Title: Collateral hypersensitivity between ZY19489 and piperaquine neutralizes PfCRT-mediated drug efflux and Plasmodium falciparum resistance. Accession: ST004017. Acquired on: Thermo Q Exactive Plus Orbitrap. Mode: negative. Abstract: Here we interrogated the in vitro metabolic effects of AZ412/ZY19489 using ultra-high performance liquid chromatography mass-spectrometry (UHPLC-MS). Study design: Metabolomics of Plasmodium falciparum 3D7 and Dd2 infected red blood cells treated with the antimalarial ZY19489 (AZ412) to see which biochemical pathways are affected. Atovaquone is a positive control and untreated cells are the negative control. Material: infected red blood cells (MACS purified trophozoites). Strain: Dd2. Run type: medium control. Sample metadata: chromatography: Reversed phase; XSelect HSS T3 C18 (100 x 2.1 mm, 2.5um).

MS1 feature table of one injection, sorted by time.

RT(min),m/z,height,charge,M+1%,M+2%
20.05,321.196,1.5e5,-,-,-
20.05,433.272,1.2e5,-,-,-
20.05,271.192,1.2e5,-,-,-
20.05,428.266,1.1e5,-,-,-
20.05,315.185,8.2e4,-,-,-
20.05,283.192,8.1e4,-,-,-
20.05,414.206,7.6e4,-,-,-
20.05,399.243,7.4e4,-,-,-
20.05,264.034,7.0e4,-,-,-
20.06,308.224,3.3e5,1,22,-
20.06,293.188,1.3e5,-,-,-
20.06,422.292,1.0e5,-,-,-
20.06,346.239,8.8e4,-,-,-
20.06,288.197,7.4e4,-,-,-
20.06,391.238,6.8e4,-,-,-
20.07,594.964,6.3e5,1,14,-
20.07,363.266,1.5e5,-,-,-
20.07,404.222,1.3e5,-,-,-
20.07,496.413,8.0e4,-,-,-
20.07,423.360,7.0e4,-,-,-
20.07,428.222,6.8e4,-,-,-
20.08,318.208,2.5e5,-,-,-
20.08,700.989,7.9e4,-,-,-
20.08,411.360,7.7e4,-,-,-
20.08,320.224,6.9e5,1,20,39
20.08,332.245,6.1e5,1,15,-
20.08,357.196,6.0e5,1,17,32
20.08,479.386,4.2e5,1,32,-
20.08,336.196,2.9e5,-,-,-
20.08,365.318,1.7e5,-,-,-
20.08,433.321,1.2e5,-,-,-
20.08,474.371,1.1e5,-,-,-
20.08,410.292,7.6e4,-,-,-
20.08,380.264,7.3e4,-,-,-
20.09,392.245,5.4e5,1,23,-
20.09,336.255,2.9e5,-,-,-
20.09,405.271,1.5e5,-,-,-
20.09,366.185,1.2e5,-,-,-
20.09,338.193,8.1e4,-,-,-
20.10,330.208,3.1e5,-,-,-
